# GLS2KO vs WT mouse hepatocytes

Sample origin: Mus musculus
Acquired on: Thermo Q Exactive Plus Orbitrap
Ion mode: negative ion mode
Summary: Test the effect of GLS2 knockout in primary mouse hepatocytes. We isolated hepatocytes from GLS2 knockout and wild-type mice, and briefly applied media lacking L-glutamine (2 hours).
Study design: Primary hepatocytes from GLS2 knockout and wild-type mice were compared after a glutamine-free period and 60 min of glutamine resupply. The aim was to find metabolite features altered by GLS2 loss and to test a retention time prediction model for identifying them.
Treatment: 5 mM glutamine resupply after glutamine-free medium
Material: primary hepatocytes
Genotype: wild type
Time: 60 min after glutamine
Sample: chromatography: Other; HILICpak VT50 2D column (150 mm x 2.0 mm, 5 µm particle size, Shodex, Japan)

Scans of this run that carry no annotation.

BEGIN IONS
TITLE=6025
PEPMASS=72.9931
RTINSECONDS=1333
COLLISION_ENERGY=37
62.6765 100
56.3931 93
51.5486 81
END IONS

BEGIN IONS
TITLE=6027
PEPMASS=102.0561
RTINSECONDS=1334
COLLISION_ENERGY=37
102.0562 41
97.3825 22
94.3711 18
73.2377 18
71.2098 100
70.5919 18
56.7800 17
55.3958 18
END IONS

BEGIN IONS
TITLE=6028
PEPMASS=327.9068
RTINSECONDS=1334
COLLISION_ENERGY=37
294.0710 10
238.0821 5
181.0599 5
150.0175 4
126.9053 100
END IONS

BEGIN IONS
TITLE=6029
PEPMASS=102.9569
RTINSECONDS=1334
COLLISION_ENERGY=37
70.0404 5
59.0138 100
END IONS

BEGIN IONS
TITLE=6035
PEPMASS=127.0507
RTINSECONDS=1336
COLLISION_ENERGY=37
126.9051 100
END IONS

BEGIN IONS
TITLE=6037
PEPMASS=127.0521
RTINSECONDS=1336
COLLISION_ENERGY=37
126.9050 100
END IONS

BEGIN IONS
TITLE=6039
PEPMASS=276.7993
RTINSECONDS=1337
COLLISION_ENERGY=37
276.7995 80
126.9051 100
END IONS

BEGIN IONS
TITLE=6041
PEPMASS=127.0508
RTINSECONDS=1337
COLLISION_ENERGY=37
127.0493 1
126.9050 100
END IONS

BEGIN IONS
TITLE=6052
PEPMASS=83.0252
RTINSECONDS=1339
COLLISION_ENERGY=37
83.0251 100
76.1558 7
72.3432 16
58.2912 7
52.8709 7
END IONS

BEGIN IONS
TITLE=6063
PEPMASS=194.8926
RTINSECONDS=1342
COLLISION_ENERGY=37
126.9051 100
END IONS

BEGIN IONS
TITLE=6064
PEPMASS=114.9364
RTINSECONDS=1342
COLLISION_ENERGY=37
114.9365 100
83.9288 4
72.1043 5
72.1011 8
END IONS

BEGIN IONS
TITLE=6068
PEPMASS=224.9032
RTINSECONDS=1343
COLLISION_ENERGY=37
126.9051 100
71.1372 5
END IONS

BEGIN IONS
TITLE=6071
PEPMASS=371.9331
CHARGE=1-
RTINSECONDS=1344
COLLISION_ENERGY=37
126.9051 100
END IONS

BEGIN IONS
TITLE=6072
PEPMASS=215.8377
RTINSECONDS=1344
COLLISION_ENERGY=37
215.8377 100
126.9051 60
END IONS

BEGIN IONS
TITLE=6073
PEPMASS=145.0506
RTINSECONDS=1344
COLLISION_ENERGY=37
135.0343 89
115.0585 100
82.1905 97
61.7171 91
END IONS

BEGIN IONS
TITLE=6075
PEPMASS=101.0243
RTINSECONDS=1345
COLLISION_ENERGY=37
84.9512 100
END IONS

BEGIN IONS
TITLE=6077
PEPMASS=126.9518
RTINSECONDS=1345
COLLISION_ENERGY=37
127.0493 1
126.9051 100
END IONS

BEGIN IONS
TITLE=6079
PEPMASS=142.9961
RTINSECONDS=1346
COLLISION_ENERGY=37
139.4757 10
75.0089 100
72.8004 17
71.9793 9
62.2802 8
55.4306 9
END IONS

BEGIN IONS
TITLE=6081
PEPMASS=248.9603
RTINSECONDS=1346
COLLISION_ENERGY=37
126.9050 11
112.9856 7
98.9490 100
END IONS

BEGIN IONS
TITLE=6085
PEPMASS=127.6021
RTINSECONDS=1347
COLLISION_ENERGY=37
111.3175 100
80.2521 92
END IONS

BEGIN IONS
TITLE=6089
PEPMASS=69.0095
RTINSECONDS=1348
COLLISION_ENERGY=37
69.0096 100
65.9109 13
64.8491 12
64.6958 13
64.3913 14
61.8788 12
58.3471 13
56.7824 12
56.7795 14
56.2157 11
54.8631 11
54.3604 11
54.0968 13
52.4071 13
51.9047 11
51.4188 12
50.8956 12
50.8299 12
50.5020 12
END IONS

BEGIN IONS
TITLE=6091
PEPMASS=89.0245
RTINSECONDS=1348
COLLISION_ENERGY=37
89.0244 92
80.8929 24
75.4984 19
75.1091 19
72.5380 22
71.3282 100
END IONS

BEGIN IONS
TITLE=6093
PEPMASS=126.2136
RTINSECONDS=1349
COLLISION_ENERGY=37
126.2140 100
112.4242 44
50.2708 37
END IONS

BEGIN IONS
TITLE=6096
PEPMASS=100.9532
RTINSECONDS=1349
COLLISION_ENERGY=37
84.9512 100
END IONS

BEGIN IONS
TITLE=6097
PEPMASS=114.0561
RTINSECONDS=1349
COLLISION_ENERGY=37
103.3965 100
END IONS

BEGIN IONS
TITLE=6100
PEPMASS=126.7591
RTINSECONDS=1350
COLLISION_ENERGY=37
126.9051 100
END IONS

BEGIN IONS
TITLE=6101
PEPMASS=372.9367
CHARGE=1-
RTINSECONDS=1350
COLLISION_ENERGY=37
355.3849 5
152.1369 6
134.8413 5
126.9052 100
80.0538 5
61.0389 5
END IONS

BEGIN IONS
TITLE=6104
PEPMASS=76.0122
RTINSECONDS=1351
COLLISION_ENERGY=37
76.0123 100
73.8244 12
70.9400 69
62.7754 13
56.7643 12
END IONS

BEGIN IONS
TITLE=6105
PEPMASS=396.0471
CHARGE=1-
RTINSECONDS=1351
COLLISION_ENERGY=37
350.0415 100
328.0587 35
314.3809 18
304.0534 16
123.0307 15
98.9490 28
51.9950 20
END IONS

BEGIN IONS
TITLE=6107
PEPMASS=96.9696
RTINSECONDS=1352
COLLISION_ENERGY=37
96.9697 11
78.9591 100
END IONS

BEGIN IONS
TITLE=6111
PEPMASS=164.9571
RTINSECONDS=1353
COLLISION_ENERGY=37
121.0294 7
96.9697 100
78.9591 43
END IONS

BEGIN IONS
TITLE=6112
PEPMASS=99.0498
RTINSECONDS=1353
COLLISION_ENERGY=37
82.9542 100
END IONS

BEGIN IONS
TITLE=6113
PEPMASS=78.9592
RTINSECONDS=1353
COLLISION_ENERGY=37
78.9591 100
78.9188 1
END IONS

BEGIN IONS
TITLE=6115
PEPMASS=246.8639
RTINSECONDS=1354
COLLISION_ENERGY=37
126.9051 100
END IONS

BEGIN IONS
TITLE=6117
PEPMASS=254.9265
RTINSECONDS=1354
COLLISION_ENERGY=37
186.9390 100
126.9051 77
78.9592 42
END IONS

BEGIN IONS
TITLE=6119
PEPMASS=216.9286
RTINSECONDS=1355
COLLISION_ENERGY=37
198.9183 13
96.9697 100
78.9591 58
END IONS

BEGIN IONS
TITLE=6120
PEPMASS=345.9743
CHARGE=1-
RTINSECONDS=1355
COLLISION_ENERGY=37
161.7913 12
159.4704 12
145.3968 12
115.0710 11
100.9461 100
76.3314 11
76.0189 13
72.3184 16
63.5534 11
59.6366 13
58.6990 11
END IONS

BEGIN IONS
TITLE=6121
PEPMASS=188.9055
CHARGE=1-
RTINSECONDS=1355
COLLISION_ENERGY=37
126.9052 100
95.8671 44
67.4789 47
END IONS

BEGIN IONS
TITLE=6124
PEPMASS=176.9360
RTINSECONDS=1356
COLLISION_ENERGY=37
176.9360 19
158.9255 25
78.9591 100
END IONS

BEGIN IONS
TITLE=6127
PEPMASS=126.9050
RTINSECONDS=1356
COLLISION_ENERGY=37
126.9052 100
END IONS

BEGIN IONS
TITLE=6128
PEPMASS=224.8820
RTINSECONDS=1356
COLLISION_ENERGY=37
126.9052 100
END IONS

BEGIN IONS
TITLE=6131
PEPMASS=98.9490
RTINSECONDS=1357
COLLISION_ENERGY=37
98.9491 100
82.9542 5
80.9633 1
END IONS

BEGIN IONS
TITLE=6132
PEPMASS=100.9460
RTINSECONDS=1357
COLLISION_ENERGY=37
100.9462 100
84.9512 4
END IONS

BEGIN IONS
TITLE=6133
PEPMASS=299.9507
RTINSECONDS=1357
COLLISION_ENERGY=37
126.9054 4
98.9491 100
END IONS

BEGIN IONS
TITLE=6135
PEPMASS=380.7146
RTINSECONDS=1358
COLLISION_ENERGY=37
380.7150 12
126.9051 100
END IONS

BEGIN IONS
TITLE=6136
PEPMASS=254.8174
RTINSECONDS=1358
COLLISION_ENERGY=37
254.8174 11
126.9050 100
END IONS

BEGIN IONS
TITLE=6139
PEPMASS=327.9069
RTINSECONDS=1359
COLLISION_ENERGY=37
126.9051 100
END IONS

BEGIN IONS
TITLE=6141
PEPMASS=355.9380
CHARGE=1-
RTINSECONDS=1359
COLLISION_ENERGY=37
126.9052 100
END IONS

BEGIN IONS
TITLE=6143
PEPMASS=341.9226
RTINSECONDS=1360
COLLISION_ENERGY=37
126.9052 100
END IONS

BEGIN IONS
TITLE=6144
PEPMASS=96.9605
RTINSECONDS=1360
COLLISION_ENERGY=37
78.9592 100
END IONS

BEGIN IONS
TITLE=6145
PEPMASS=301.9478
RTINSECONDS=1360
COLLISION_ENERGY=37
100.9462 100
END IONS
